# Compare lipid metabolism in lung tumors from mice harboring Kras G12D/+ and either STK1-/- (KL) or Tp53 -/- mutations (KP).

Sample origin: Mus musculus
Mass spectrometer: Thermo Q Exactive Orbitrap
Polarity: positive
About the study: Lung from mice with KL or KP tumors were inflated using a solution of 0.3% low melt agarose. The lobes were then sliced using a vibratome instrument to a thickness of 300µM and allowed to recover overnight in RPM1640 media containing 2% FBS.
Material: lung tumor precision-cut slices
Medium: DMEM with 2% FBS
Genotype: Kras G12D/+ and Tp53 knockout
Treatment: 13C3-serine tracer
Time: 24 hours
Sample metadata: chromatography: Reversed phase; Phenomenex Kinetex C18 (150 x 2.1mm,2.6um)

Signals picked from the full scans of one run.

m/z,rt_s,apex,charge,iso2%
304.312,446,7.9e5,-,-
303.253,446,7.6e5,1,-
476.274,447,5.0e6,1,5
674.483,447,8.6e5,1,11
734.569,447,7.0e5,1,-
361.365,448,6.8e5,-,-
480.308,448,6.7e6,1,5
504.308,448,1.9e6,1,8
385.353,448,9.5e5,1,-
291.268,448,8.8e5,1,-
339.289,448,6.5e5,1,-
526.431,448,6.2e5,1,-
348.287,449,2.1e6,1,-
409.331,449,1.5e6,1,-
360.362,449,2.3e6,-,-
500.373,450,1.7e6,1,6
275.258,450,1.4e6,1,-
324.326,452,1.9e6,1,-
335.294,453,7.3e6,1,2
725.616,453,5.1e6,1,11
390.276,453,2.3e6,1,8
462.297,453,1.5e6,1,-
286.310,453,8.4e5,1,-
482.405,454,7.1e5,1,-
713.616,454,1.0e6,1,11
362.302,455,2.8e6,1,4
572.370,455,9.3e5,1,-
470.384,455,8.6e5,-,-
476.373,455,7.0e5,1,-
560.311,455,7.9e5,1,-
414.357,456,6.4e6,1,3
515.387,456,5.2e6,1,5
399.369,456,1.0e6,1,-
440.373,457,8.1e5,1,-
344.261,458,2.0e6,1,-
379.237,458,1.4e6,1,-
362.211,458,6.5e5,1,-
656.568,459,2.3e6,1,9
688.499,460,3.5e6,1,8
348.289,460,1.8e6,1,-
693.454,460,3.0e6,1,9
548.371,460,1.3e6,1,-
530.324,460,9.8e5,1,-
587.355,460,7.9e5,1,-
502.290,461,4.1e6,1,4
353.245,461,1.1e6,1,-
425.287,461,6.4e6,1,3
403.305,461,5.4e6,1,3
473.340,461,2.3e6,1,4
704.447,461,2.0e6,1,9
301.211,462,1.8e6,1,10
376.318,462,9.3e5,-,-
602.371,462,2.2e6,1,6
620.381,462,1.3e6,1,-
642.363,462,7.8e5,1,-
311.258,463,6.9e5,-,-
351.250,463,2.7e6,1,-
439.314,465,3.3e6,1,-
329.268,465,2.2e6,1,-
269.247,465,1.5e6,1,-
317.247,465,7.9e5,1,-
594.352,465,7.0e5,1,-
572.371,466,3.1e6,1,6
385.292,466,7.0e5,1,-
628.499,467,7.4e5,1,-
545.360,467,2.1e6,1,4
389.268,467,8.0e5,1,-
356.315,468,3.3e6,1,-
518.300,468,9.4e5,1,-
547.483,468,7.6e5,1,9
537.368,469,6.8e6,1,5
504.342,469,5.0e6,1,3
514.380,469,1.4e6,-,-
532.337,469,9.7e5,1,-
510.355,469,5.3e6,1,4
454.277,469,2.1e6,-,-
491.343,470,1.1e6,1,-
440.373,470,6.9e5,1,-
556.397,470,1.0e6,1,7
532.365,471,2.4e6,1,6
581.488,471,1.2e6,1,8
554.347,471,9.0e5,1,-
530.324,471,2.8e6,1,4
514.355,471,2.0e6,-,-
360.352,471,6.8e5,1,-
327.231,471,6.8e5,1,-
396.347,472,1.4e6,1,-
280.263,472,9.4e5,1,-
584.472,472,9.4e5,1,-
476.380,473,1.1e6,1,-
570.352,473,7.8e5,-,-
548.371,473,5.3e6,1,6
495.321,473,1.0e6,1,-
502.388,474,1.0e6,1,-
460.279,475,7.3e6,1,3
462.295,475,1.5e6,1,5
468.308,475,1.4e6,1,5
476.253,475,6.9e5,1,-
355.284,476,1.1e6,1,-
415.400,476,6.6e5,-,-
